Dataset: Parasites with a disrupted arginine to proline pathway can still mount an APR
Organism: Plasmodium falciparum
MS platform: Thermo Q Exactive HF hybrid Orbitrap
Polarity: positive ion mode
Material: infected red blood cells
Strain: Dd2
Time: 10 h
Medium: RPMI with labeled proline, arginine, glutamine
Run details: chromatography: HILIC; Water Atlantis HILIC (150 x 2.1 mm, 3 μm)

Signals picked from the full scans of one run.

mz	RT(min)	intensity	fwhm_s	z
306.870	7.69	3.2e6	6	-
442.845	7.69	2.6e6	6	1
404.847	7.69	2.5e6	5	-
426.829	7.69	1.8e6	5	-
194.115	7.69	1.5e6	2	-
510.832	7.69	1.4e6	6	-
502.824	7.69	8.9e5	4	-
494.816	7.69	8.2e5	5	-
516.798	7.69	8.2e5	5	-
578.819	7.69	7.6e5	8	-
524.806	7.69	6.9e5	4	-
118.123	7.69	6.3e5	6	-
144.982	7.69	6.1e5	12	-
448.811	7.69	6.0e5	5	-
546.788	7.69	5.7e5	4	-
584.785	7.69	5.4e5	5	-
616.357	7.69	5.2e5	3	1
140.068	7.69	4.4e5	7	-
420.863	7.69	4.3e5	6	-
301.074	7.69	4.1e5	8	-
684.344	7.69	4.0e5	5	-
652.772	7.69	3.6e5	5	-
278.922	7.69	9.0e5	8	-
240.924	7.69	6.1e5	5	-
130.159	7.69	5.3e5	8	-
183.974	7.69	4.3e5	5	-
568.769	7.69	3.5e5	4	-
244.896	7.70	7.7e5	6	-
330.893	7.70	6.2e5	6	-
199.188	7.70	4.2e5	19	-
100.075	7.71	2.3e6	3	-
194.115	7.72	1.3e6	4	-
108.084	7.73	1.1e6	1	-
130.159	7.73	5.6e5	2	-
196.169	7.73	2.3e6	4	-
100.075	7.73	2.2e6	1	-
91.057	7.73	6.0e5	1	-
106.086	7.73	4.7e5	4	-
104.070	7.74	1.2e6	1	-
152.048	7.74	9.0e5	1	-
141.000	7.74	4.9e5	5	-
216.085	7.74	9.3e5	22	-
87.044	7.74	5.0e5	1	-
90.073	7.75	1.0e6	2	-
152.048	7.76	1.5e6	1	-
91.057	7.76	1.4e6	2	-
288.022	7.76	1.1e6	2	-
148.034	7.76	1.0e6	2	1
194.115	7.76	9.9e5	1	-
86.060	7.76	7.9e5	3	-
87.044	7.76	7.8e5	2	1
284.008	7.76	6.8e5	2	1
104.070	7.76	2.3e6	1	1
612.323	7.76	4.5e5	2	1
90.073	7.77	9.8e5	2	-
130.159	7.77	5.7e5	7	-
544.337	7.77	4.9e5	3	1
198.185	7.77	3.1e6	11	-
158.027	7.77	1.4e6	7	-
118.065	7.77	5.0e5	13	1
100.075	7.78	2.3e6	6	-
104.107	7.78	3.8e5	2	-
180.904	7.78	2.8e6	1	-
196.169	7.78	2.2e6	6	-
216.922	7.78	1.1e6	1	-
222.888	7.78	5.7e5	1	-
82.945	7.78	3.9e5	1	-
102.128	7.79	6.4e5	1	-
148.060	7.79	4.5e5	1	-
106.950	7.79	1.1e6	2	-
258.899	7.80	1.6e6	1	-
390.831	7.80	4.8e5	3	-
452.853	7.80	4.4e5	4	-
368.849	7.80	3.5e5	5	-
102.128	7.80	6.4e5	1	-
182.902	7.80	4.6e5	2	-
338.860	7.81	9.4e5	4	-
135.067	7.81	9.4e5	2	-
300.862	7.81	9.0e5	8	-
446.887	7.81	8.4e5	6	1
270.873	7.81	8.2e5	7	-
316.878	7.81	1.5e6	7	1
310.912	7.81	9.9e5	7	1
219.023	7.81	9.0e5	3	-
287.010	7.81	5.0e5	3	-
384.865	7.81	4.9e5	4	-
514.874	7.81	3.5e5	4	-
248.891	7.82	2.6e6	7	-
197.041	7.82	1.7e6	3	-
148.060	7.82	1.4e6	2	1
378.899	7.82	1.2e6	7	1
278.880	7.82	1.0e6	7	-
124.087	7.82	7.7e5	12	-
244.923	7.82	6.6e5	8	-
302.983	7.82	6.1e5	3	-
192.024	7.82	4.9e5	3	-
322.844	7.82	4.2e5	4	-
88.058	7.82	3.9e5	3	-
234.996	7.82	7.7e5	3	-
206.886	7.82	6.1e5	2	-
106.950	7.83	2.1e6	5	-
213.015	7.83	9.9e5	3	-
112.896	7.83	4.6e5	1	-
274.873	7.83	2.6e6	2	-
190.912	7.83	2.1e6	1	1
174.938	7.83	1.6e6	7	-
174.896	7.84	1.8e6	2	-
264.865	7.84	1.6e6	5	-
394.873	7.84	1.2e6	6	-
326.886	7.84	1.2e6	5	-
198.876	7.84	7.1e5	4	-
354.834	7.84	6.3e5	6	-
276.871	7.84	6.0e5	4	-
400.839	7.84	4.9e5	5	-
316.836	7.84	4.6e5	6	-
286.846	7.84	4.5e5	5	-
250.970	7.84	4.2e5	2	-
294.854	7.84	3.8e5	6	-
416.813	7.84	3.7e5	4	-
406.805	7.84	3.6e5	5	-
212.852	7.84	1.5e6	4	-
332.852	7.84	1.2e6	6	-
206.886	7.84	9.3e5	3	-
462.861	7.84	8.2e5	6	-
342.860	7.84	7.2e5	4	-
348.826	7.84	7.1e5	4	-
478.835	7.84	5.8e5	4	-
280.838	7.84	5.4e5	4	-
290.846	7.84	4.7e5	3	-
158.027	7.84	1.4e6	2	-
104.107	7.84	1.2e6	1	-
252.045	7.84	6.9e5	6	1
214.850	7.84	3.5e5	4	-
174.896	7.85	1.7e6	3	-
410.847	7.86	7.5e5	4	1
158.964	7.87	1.5e6	2	-
468.827	7.87	3.6e5	6	-
102.128	7.87	6.5e5	5	-
616.297	7.87	5.1e5	4	1
532.337	7.88	1.6e6	4	1
188.068	7.88	9.2e5	1	-
632.271	7.88	3.5e5	4	1
158.027	7.88	1.4e6	3	-
264.865	7.89	8.5e5	2	-
106.950	7.90	1.2e6	2	-
123.055	7.90	5.1e5	2	-
150.112	7.90	2.0e6	1	-
188.068	7.90	1.3e6	2	1
187.225	7.90	1.2e6	9	-
130.159	7.90	5.3e5	2	-
164.128	7.91	4.0e5	3	1
156.042	7.91	3.8e5	8	-
158.922	7.92	1.9e6	4	-
123.055	7.92	6.5e5	1	1
118.065	7.92	4.7e5	2	-
100.075	7.92	2.4e6	3	-
172.094	7.92	1.5e6	3	-
255.097	7.92	1.2e6	4	1
141.000	7.92	5.1e5	2	-
172.094	7.93	1.2e6	4	-
174.938	7.93	6.7e5	4	-
144.982	7.93	5.9e5	2	-
123.055	7.93	4.8e5	1	-
158.964	7.94	1.7e6	5	-
232.917	7.94	1.3e6	8	-
102.128	7.94	6.9e5	4	-
130.159	7.94	5.9e5	2	-
123.055	7.94	5.4e5	2	-
124.087	7.95	8.2e5	9	-
118.065	7.95	4.6e5	3	-
118.086	7.95	3.5e5	1	-
102.128	7.98	6.9e5	3	-
100.075	7.99	2.3e6	1	-
144.982	7.99	7.1e5	6	-
279.093	7.99	6.3e5	10	-
118.065	7.99	5.1e5	2	-
141.000	7.99	4.6e5	4	-
118.086	7.99	3.8e5	4	-
104.107	7.99	3.7e5	4	-
156.042	7.99	3.4e5	9	1
100.075	8.00	2.4e6	4	-
187.225	8.00	1.2e6	3	-
130.159	8.01	6.0e5	3	-
141.000	8.02	4.8e5	2	-
90.976	8.02	2.8e6	3	-
100.075	8.02	2.5e6	2	-
74.096	8.02	3.2e6	1	1
348.069	8.02	1.2e6	7	1
370.051	8.02	4.8e5	7	1
122.925	8.03	5.2e5	3	-
239.106	8.04	6.2e5	1	-
210.089	8.04	6.0e5	13	-
90.976	8.04	2.4e6	1	-
102.128	8.04	6.5e5	2	-
158.027	8.05	1.3e6	3	-
141.000	8.05	4.6e5	2	-
100.075	8.05	2.6e6	1	-
196.169	8.06	2.6e6	13	-
216.085	8.06	9.1e5	6	-
118.086	8.06	3.8e5	2	-
100.075	8.06	2.5e6	3	-
144.982	8.06	6.2e5	2	-
90.091	8.07	5.3e5	3	1
158.922	8.07	5.0e5	2	-
120.102	8.08	7.9e5	4	1
367.030	8.08	5.0e5	6	1
279.059	8.09	1.6e6	1	-
575.097	8.09	7.9e5	6	-
132.065	8.09	7.9e5	4	-
351.056	8.11	1.7e6	6	1
263.091	8.11	1.1e6	4	1
403.028	8.11	6.2e5	5	-
516.164	8.11	5.5e5	3	-
544.153	8.11	3.6e5	4	-
74.096	8.11	2.6e6	3	-
240.103	8.11	2.3e6	4	-
240.105	8.11	2.1e6	4	-
559.123	8.11	1.8e6	5	1
537.142	8.11	1.6e6	4	-
302.114	8.11	7.9e5	4	-
517.156	8.11	4.9e5	3	-
158.027	8.12	1.7e6	4	-
141.000	8.12	6.4e5	5	-
737.284	8.13	2.7e6	3	1
543.150	8.13	2.1e6	4	-
284.163	8.13	1.9e6	6	-
501.182	8.13	1.8e6	4	1
759.265	8.13	1.7e6	3	1
285.065	8.13	8.7e5	6	1
781.247	8.13	7.0e5	3	1
419.044	8.13	4.8e5	6	-
538.145	8.13	3.8e5	4	-
278.058	8.13	3.4e5	4	-
196.169	8.13	2.5e6	3	-
264.086	8.13	5.3e5	4	-
100.075	8.14	2.7e6	6	-
131.118	8.14	7.3e5	5	-
239.084	8.14	3.6e5	2	-
133.061	8.15	1.0e6	3	-
261.081	8.15	6.2e5	1	-
247.166	8.16	2.2e6	3	-
194.115	8.16	6.8e5	9	-
102.128	8.16	6.4e5	2	-
90.976	8.16	1.2e6	2	-
133.061	8.16	7.9e5	2	-
144.982	8.16	7.1e5	7	-
146.980	8.16	3.9e5	6	-
118.065	8.17	5.3e5	10	-
124.087	8.17	1.4e6	9	-
134.045	8.17	3.4e5	10	-
142.948	8.18	2.2e6	1	-
102.128	8.18	6.8e5	2	-
130.159	8.18	6.2e5	11	-
172.133	8.18	4.6e5	11	-
158.027	8.18	1.5e6	2	-
141.000	8.20	5.4e5	3	-
142.948	8.20	2.2e6	5	-
90.976	8.20	1.1e6	2	-
187.225	8.20	1.0e6	1	-
74.096	8.21	3.2e6	2	-
144.982	8.21	7.8e5	3	-
141.000	8.21	5.2e5	1	-
195.087	8.21	5.0e5	25	-
130.159	8.21	6.6e5	2	-
102.128	8.21	6.5e5	3	-
100.075	8.22	2.6e6	5	-
187.225	8.22	1.3e6	3	-
118.086	8.22	5.7e5	11	-
158.027	8.23	1.3e6	2	-
144.982	8.23	8.0e5	1	-
164.930	8.24	1.1e6	2	-
187.225	8.24	1.0e6	2	-
135.066	8.24	6.0e5	2	-
152.093	8.25	1.2e6	2	-
158.027	8.25	1.4e6	2	-
144.982	8.25	7.6e5	1	-
147.076	8.25	6.0e5	4	1
141.000	8.25	5.3e5	3	-
172.133	8.25	4.2e5	1	-
152.093	8.26	1.3e6	3	-
158.027	8.27	1.2e6	2	-
117.068	8.27	7.0e5	1	-
135.067	8.27	5.9e5	3	-
130.159	8.27	6.8e5	5	-
100.075	8.28	2.5e6	2	-
102.128	8.28	7.1e5	5	-
102.128	8.28	5.9e5	2	-
141.000	8.28	5.0e5	1	-
247.158	8.28	4.6e5	4	-
125.090	8.29	7.0e5	4	-
146.980	8.29	3.9e5	5	-
164.930	8.29	8.6e5	2	-
206.140	8.30	4.5e5	5	-
74.096	8.31	3.1e6	2	-
117.068	8.31	2.4e6	3	1
192.123	8.31	1.5e6	2	1
195.087	8.31	5.2e5	4	-
247.158	8.32	6.5e5	4	-
288.289	8.32	6.3e5	102	-
194.115	8.32	6.0e5	8	-
206.140	8.32	4.8e5	7	1
125.090	8.32	7.9e5	3	1
130.159	8.32	7.1e5	2	-
249.172	8.32	6.2e5	12	-
172.133	8.32	5.3e5	9	-
164.930	8.33	8.7e5	2	-
203.139	8.33	7.0e5	4	1
141.000	8.33	5.4e5	3	-
118.065	8.34	5.5e5	3	-
192.123	8.34	1.5e6	2	-
118.086	8.34	6.2e5	2	-
102.128	8.35	7.3e5	2	-
141.000	8.35	6.2e5	4	-
146.980	8.35	4.1e5	2	-
158.027	8.35	1.7e6	4	-
130.159	8.35	6.7e5	2	-
118.065	8.35	5.4e5	1	-
248.164	8.36	1.9e6	11	-
164.930	8.36	7.2e5	1	-
118.086	8.36	6.7e5	2	-
90.977	8.36	5.5e5	2	-
359.112	8.36	3.9e5	4	1
354.096	8.36	4.3e5	4	-
102.128	8.37	6.7e5	2	-
184.985	8.38	4.1e5	3	-
130.159	8.39	6.5e5	2	-
187.107	8.39	6.1e5	2	1
118.065	8.39	5.8e5	3	-
197.173	8.39	4.2e5	22	-
100.075	8.39	2.8e6	6	-
190.107	8.40	5.3e5	2	-
158.027	8.40	1.8e6	2	-
231.116	8.40	5.6e5	33	-
74.096	8.42	3.1e6	1	-
197.173	8.42	3.7e5	8	1
74.096	8.42	2.9e6	2	-
187.225	8.42	1.4e6	8	-
158.027	8.42	1.2e6	1	-
190.107	8.42	8.8e5	2	-
118.065	8.42	5.6e5	5	-
144.982	8.43	8.8e5	3	-
164.930	8.43	7.2e5	6	-
130.159	8.43	6.6e5	1	-
172.133	8.43	5.1e5	1	-
184.985	8.43	7.6e5	4	-
118.086	8.43	6.5e5	3	-
146.980	8.43	4.3e5	10	-
142.948	8.44	1.1e6	5	-
190.107	8.45	6.7e5	2	-
130.159	8.45	6.1e5	1	-
102.128	8.45	7.5e5	6	-
158.027	8.47	1.5e6	2	-
141.000	8.47	5.0e5	3	-
184.985	8.47	1.1e6	2	-
144.982	8.47	8.8e5	1	-
130.159	8.47	6.3e5	4	-
118.086	8.48	5.7e5	1	-
199.658	8.49	6.0e5	2	-
90.976	8.49	4.9e5	2	-
125.986	8.49	4.3e5	22	-
184.985	8.49	1.2e6	2	-
144.982	8.50	9.2e5	2	-
194.115	8.50	4.5e5	1	-
100.075	8.50	2.8e6	3	-
199.156	8.50	2.6e6	4	2
187.225	8.50	1.3e6	4	-
102.128	8.50	7.5e5	3	-
218.138	8.50	6.3e5	3	1
164.930	8.51	5.2e5	2	-
90.976	8.51	4.1e5	1	-
142.948	8.51	8.3e5	2	-
90.976	8.52	4.7e5	11	-
143.959	8.52	5.6e5	6	-
170.032	8.52	5.4e5	3	-
195.087	8.52	4.8e5	3	-
154.058	8.53	5.2e5	1	-
172.133	8.53	5.0e5	2	-
186.981	8.54	5.9e5	2	-
100.075	8.54	2.8e6	2	-
184.985	8.54	1.5e6	3	-
142.948	8.54	7.8e5	6	-
118.065	8.54	5.6e5	4	-
197.173	8.54	3.9e5	3	-
160.133	8.55	2.4e6	3	-
144.982	8.55	8.9e5	5	-
118.086	8.55	7.0e5	5	-
125.986	8.55	4.6e5	4	-
253.121	8.55	3.6e5	4	1
105.110	8.56	4.6e5	3	-
158.027	8.57	1.7e6	6	-
141.000	8.57	5.7e5	6	-
100.075	8.57	2.8e6	3	-
102.128	8.57	7.8e5	3	-
143.959	8.57	6.9e5	6	-
118.065	8.57	5.6e5	4	-
74.096	8.58	3.0e6	5	-
440.138	8.58	4.5e5	9	2
160.097	8.58	4.2e5	1	-
184.985	8.59	1.7e6	5	-
172.133	8.59	5.6e5	4	-
